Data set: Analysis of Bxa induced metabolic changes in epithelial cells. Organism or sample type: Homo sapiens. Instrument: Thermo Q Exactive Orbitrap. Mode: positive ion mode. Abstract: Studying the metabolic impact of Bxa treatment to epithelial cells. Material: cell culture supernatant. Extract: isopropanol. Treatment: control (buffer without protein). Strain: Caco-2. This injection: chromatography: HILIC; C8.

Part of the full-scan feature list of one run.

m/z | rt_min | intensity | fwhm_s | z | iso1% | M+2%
605.064 | 4.06 | 7.5e4 | 44 | - | - | -
662.061 | 4.06 | 3.9e4 | 44 | - | - | -
335.106 | 4.08 | 1.2e5 | 1 | 1 | 20 | -
338.342 | 4.08 | 2.5e4 | 2 | - | - | -
301.075 | 4.10 | 2.2e4 | 23 | - | - | -
660.064 | 4.10 | 5.4e4 | 44 | - | - | -
158.081 | 4.11 | 5.0e4 | 12 | - | - | -
169.036 | 4.13 | 7.0e4 | 2 | - | - | -
512.416 | 4.13 | 6.7e4 | 38 | - | - | -
196.126 | 4.13 | 5.5e4 | 13 | - | - | -
176.071 | 4.14 | 8.9e4 | 2 | - | - | -
217.105 | 4.15 | 6.5e4 | 12 | - | - | -
386.147 | 4.15 | 5.9e4 | 25 | 1 | 16 | -
394.049 | 4.15 | 2.2e4 | 35 | - | - | -
176.071 | 4.16 | 1.1e5 | 1 | 1 | 13 | -
716.026 | 4.16 | 1.8e4 | 47 | - | - | -
335.106 | 4.17 | 1.2e5 | 4 | 1 | 17 | 5
291.038 | 4.17 | 1.9e4 | 47 | - | - | -
526.432 | 4.17 | 1.2e5 | 40 | - | - | -
571.462 | 4.17 | 3.3e4 | 29 | 1 | 26 | -
385.150 | 4.17 | 1.9e4 | 22 | - | - | -
176.071 | 4.18 | 1.3e5 | 2 | 1 | 11 | -
584.474 | 4.20 | 3.6e4 | 32 | 1 | 34 | -
557.446 | 4.20 | 1.8e4 | 28 | - | - | -
470.559 | 4.20 | 1.8e4 | 16 | - | - | -
513.420 | 4.21 | 2.1e4 | 31 | - | - | -
548.067 | 4.21 | 1.9e4 | 32 | - | - | -
714.065 | 4.21 | 1.4e5 | 65 | - | - | -
395.048 | 4.21 | 8.7e4 | 47 | - | - | -
389.057 | 4.21 | 7.3e4 | 45 | - | - | -
328.141 | 4.21 | 2.0e4 | 11 | - | - | -
570.458 | 4.22 | 9.6e4 | 32 | - | - | -
450.048 | 4.22 | 5.6e4 | 53 | - | - | -
393.051 | 4.23 | 1.7e5 | 48 | - | - | -
418.554 | 4.23 | 3.9e4 | 46 | - | - | -
133.086 | 4.23 | 2.3e4 | 13 | - | - | -
196.170 | 4.24 | 1.6e5 | 3 | - | - | -
503.052 | 4.24 | 7.3e4 | 54 | 1 | 7 | -
718.059 | 4.24 | 4.1e4 | 52 | - | - | -
79.452 | 4.24 | 2.0e4 | 102 | - | - | -
550.064 | 4.24 | 1.0e5 | 51 | - | - | -
556.442 | 4.24 | 5.8e4 | 29 | - | - | -
658.067 | 4.24 | 4.6e4 | 45 | - | - | -
721.056 | 4.25 | 8.6e4 | 62 | - | - | -
495.063 | 4.25 | 5.3e4 | 50 | - | - | -
79.451 | 4.25 | 2.8e4 | 107 | - | - | -
130.159 | 4.25 | 5.9e4 | 18 | - | - | -
353.048 | 4.25 | 3.2e4 | 29 | - | - | -
474.553 | 4.25 | 1.9e4 | 28 | - | - | -
420.551 | 4.27 | 3.3e4 | 40 | - | - | -
88.064 | 4.27 | 3.1e4 | 44 | - | - | -
604.066 | 4.28 | 2.2e4 | 32 | - | - | -
501.055 | 4.28 | 1.5e5 | 55 | - | - | -
707.076 | 4.28 | 1.4e5 | 99 | - | - | -
442.060 | 4.28 | 6.7e4 | 52 | - | - | -
296.135 | 4.28 | 3.3e4 | 9 | - | - | -
497.061 | 4.29 | 1.5e5 | 58 | - | - | -
606.063 | 4.29 | 3.4e4 | 47 | - | - | -
472.556 | 4.29 | 3.2e4 | 41 | - | - | -
203.081 | 4.29 | 9.9e4 | 33 | - | - | -
153.041 | 4.29 | 4.2e4 | 12 | - | - | -
79.229 | 4.29 | 3.6e4 | 105 | - | - | -
79.008 | 4.29 | 3.1e4 | 69 | - | - | -
288.280 | 4.29 | 1.9e4 | 6 | - | - | -
391.054 | 4.30 | 1.8e5 | 45 | - | - | -
448.051 | 4.30 | 1.4e5 | 59 | - | - | -
289.041 | 4.30 | 1.2e5 | 60 | - | - | -
344.042 | 4.30 | 6.3e4 | 60 | - | - | -
712.069 | 4.31 | 1.2e5 | 61 | - | - | -
365.551 | 4.31 | 6.0e4 | 42 | - | - | -
71.037 | 4.31 | 3.0e4 | 44 | - | - | -
79.230 | 4.31 | 2.5e4 | 105 | - | - | -
723.053 | 4.31 | 2.4e4 | 47 | - | - | -
158.045 | 4.31 | 2.9e4 | 4 | - | - | -
628.500 | 4.31 | 2.6e4 | 23 | - | - | -
176.055 | 4.32 | 6.3e4 | 4 | - | - | -
312.547 | 4.32 | 3.1e4 | 38 | - | - | -
134.045 | 4.32 | 2.2e4 | 4 | - | - | -
194.070 | 4.32 | 2.9e4 | 18 | - | - | -
447.053 | 4.33 | 3.8e4 | 42 | - | - | -
710.071 | 4.33 | 6.2e4 | 52 | - | - | -
310.550 | 4.33 | 2.1e4 | 28 | - | - | -
553.558 | 4.33 | 2.1e4 | 6 | - | - | -
421.550 | 4.33 | 1.9e4 | 37 | - | - | -
288.299 | 4.33 | 1.9e4 | 7 | - | - | -
554.058 | 4.35 | 1.9e5 | 51 | - | - | -
528.180 | 4.35 | 5.5e4 | 6 | - | - | -
234.041 | 4.35 | 4.1e4 | 48 | - | - | -
614.484 | 4.35 | 7.2e4 | 26 | - | - | -
363.554 | 4.35 | 2.7e4 | 35 | - | - | -
557.053 | 4.35 | 2.5e4 | 38 | - | - | -
364.552 | 4.36 | 4.8e4 | 45 | - | - | -
419.553 | 4.36 | 4.0e4 | 46 | - | - | -
417.556 | 4.36 | 2.9e4 | 42 | - | - | -
549.065 | 4.36 | 2.5e4 | 33 | - | - | -
288.280 | 4.36 | 3.1e4 | 9 | - | - | -
290.003 | 4.36 | 1.8e4 | 55 | - | - | -
556.055 | 4.37 | 7.5e4 | 50 | - | - | -
230.047 | 4.37 | 6.6e4 | 48 | - | - | -
79.008 | 4.37 | 2.2e4 | 104 | - | - | -
381.112 | 4.37 | 1.9e4 | 6 | 1 | 21 | -
339.049 | 4.37 | 8.2e4 | 39 | - | - | -
288.299 | 4.37 | 2.8e4 | 6 | - | - | -
615.488 | 4.37 | 2.6e4 | 20 | - | - | -
551.062 | 4.39 | 1.5e5 | 51 | - | - | -
158.027 | 4.39 | 8.9e4 | 24 | - | - | -
367.548 | 4.39 | 3.2e4 | 35 | - | - | -
181.038 | 4.39 | 1.3e5 | 57 | - | - | -
718.023 | 4.39 | 1.9e4 | 55 | - | - | -
555.056 | 4.40 | 1.0e5 | 53 | - | - | -
337.052 | 4.40 | 5.0e4 | 30 | - | - | -
366.549 | 4.40 | 4.7e4 | 35 | - | - | -
341.046 | 4.40 | 4.2e4 | 36 | - | - | -
608.060 | 4.40 | 2.4e4 | 25 | - | - | -
552.560 | 4.40 | 1.8e4 | 33 | - | - | -
600.469 | 4.41 | 4.6e4 | 30 | - | - | -
243.098 | 4.41 | 1.9e4 | 10 | - | - | -
445.056 | 4.41 | 5.2e4 | 40 | - | - | -
309.116 | 4.41 | 2.1e4 | 4 | - | - | -
659.514 | 4.43 | 1.9e4 | 22 | - | - | -
194.070 | 4.44 | 3.1e4 | 24 | - | - | -
311.549 | 4.44 | 3.2e4 | 30 | - | - | -
550.629 | 4.44 | 3.1e4 | 16 | - | - | -
313.546 | 4.44 | 1.9e4 | 26 | - | - | -
644.495 | 4.46 | 3.1e4 | 28 | 1 | 43 | -
288.299 | 4.46 | 2.9e4 | 8 | - | - | -
288.280 | 4.47 | 3.3e4 | 7 | - | - | -
307.111 | 4.48 | 8.9e4 | 13 | - | - | -
331.109 | 4.48 | 2.6e4 | 10 | - | - | -
343.088 | 4.48 | 1.7e5 | 13 | - | - | -
139.050 | 4.48 | 6.2e4 | 7 | - | - | -
345.085 | 4.48 | 4.9e4 | 13 | 1 | 19 | -
233.092 | 4.48 | 1.9e4 | 11 | - | - | -
158.027 | 4.49 | 1.1e5 | 9 | - | - | -
231.149 | 4.49 | 1.1e5 | 13 | - | - | -
325.102 | 4.49 | 8.0e4 | 13 | - | - | -
658.511 | 4.49 | 4.6e4 | 30 | - | - | -
361.080 | 4.49 | 3.8e4 | 11 | - | - | -
312.126 | 4.50 | 3.7e4 | 11 | - | - | -
230.141 | 4.51 | 3.3e4 | 12 | - | - | -
360.086 | 4.51 | 1.9e4 | 12 | - | - | -
652.516 | 4.52 | 2.6e4 | 13 | 1 | 61 | -
359.083 | 4.52 | 1.0e5 | 13 | - | - | -
309.117 | 4.52 | 3.5e4 | 8 | - | - | -
368.164 | 4.53 | 5.3e4 | 13 | - | - | -
324.138 | 4.53 | 9.8e4 | 12 | 1 | 16 | 5
177.102 | 4.53 | 4.0e4 | 12 | - | - | -
326.125 | 4.54 | 7.8e4 | 13 | - | - | -
309.138 | 4.54 | 3.7e4 | 8 | - | - | -
289.288 | 4.54 | 2.2e4 | 4 | - | - | -
322.122 | 4.54 | 2.0e4 | 14 | 1 | 28 | -
344.091 | 4.55 | 2.4e4 | 12 | - | - | -
327.118 | 4.55 | 2.2e4 | 12 | - | - | -
310.126 | 4.55 | 2.6e4 | 3 | - | - | -
178.086 | 4.56 | 5.0e4 | 11 | 1 | 12 | -
182.081 | 4.57 | 1.1e5 | 2 | 1 | 9 | -
257.059 | 4.57 | 2.0e4 | 9 | - | - | -
289.289 | 4.57 | 1.8e4 | 2 | - | - | -
144.938 | 4.58 | 1.9e4 | 7 | - | - | -
309.139 | 4.59 | 2.1e4 | 4 | - | - | -
158.027 | 4.60 | 1.2e5 | 4 | - | - | -
288.280 | 4.60 | 6.1e4 | 6 | - | - | -
210.097 | 4.61 | 2.6e4 | 14 | - | - | -
168.065 | 4.62 | 9.5e4 | 2 | - | - | -
137.046 | 4.62 | 4.5e4 | 8 | - | - | -
288.299 | 4.62 | 4.2e4 | 6 | - | - | -
420.348 | 4.62 | 3.3e4 | 7 | 1 | 37 | -
174.055 | 4.63 | 4.0e4 | 5 | - | - | -
702.537 | 4.63 | 2.9e4 | 18 | - | - | -
288.280 | 4.63 | 6.0e4 | 6 | - | - | -
232.044 | 4.64 | 8.8e4 | 48 | - | - | -
392.316 | 4.65 | 9.9e4 | 7 | 1 | 27 | -
288.298 | 4.65 | 6.7e4 | 8 | 1 | 16 | -
378.149 | 4.65 | 4.1e4 | 9 | - | - | -
334.311 | 4.65 | 1.8e4 | 11 | - | - | -
260.165 | 4.66 | 4.7e4 | 19 | - | - | -
316.310 | 4.67 | 2.2e4 | 15 | - | - | -
316.332 | 4.68 | 2.6e4 | 8 | - | - | -
196.067 | 4.68 | 3.0e4 | 41 | - | - | -
202.217 | 4.68 | 2.0e4 | 11 | - | - | -
314.306 | 4.69 | 3.9e4 | 10 | 1 | 19 | -
344.316 | 4.69 | 2.8e4 | 11 | 1 | 28 | -
304.285 | 4.69 | 2.8e4 | 9 | - | - | -
286.274 | 4.70 | 9.7e4 | 11 | 1 | 21 | -
374.327 | 4.70 | 4.0e4 | 11 | 1 | 24 | -
688.521 | 4.70 | 2.4e4 | 38 | - | - | -
402.358 | 4.70 | 2.1e4 | 9 | 1 | 34 | -
344.353 | 4.70 | 1.9e4 | 11 | 1 | 27 | -
239.149 | 4.71 | 1.7e5 | 10 | 1 | 10 | -
198.097 | 4.71 | 8.7e4 | 4 | - | - | -
272.295 | 4.71 | 8.3e4 | 8 | 1 | 17 | -
186.222 | 4.71 | 5.6e4 | 12 | - | - | -
258.279 | 4.71 | 2.2e4 | 12 | - | - | -
130.159 | 4.72 | 1.8e5 | 16 | - | - | -
276.075 | 4.72 | 6.1e4 | 8 | - | - | -
225.160 | 4.72 | 3.8e4 | 14 | - | - | -
74.096 | 4.72 | 4.7e4 | 26 | - | - | -
256.176 | 4.72 | 2.5e4 | 11 | - | - | -
302.269 | 4.72 | 2.4e4 | 8 | - | - | -
251.047 | 4.72 | 2.1e4 | 3 | - | - | -
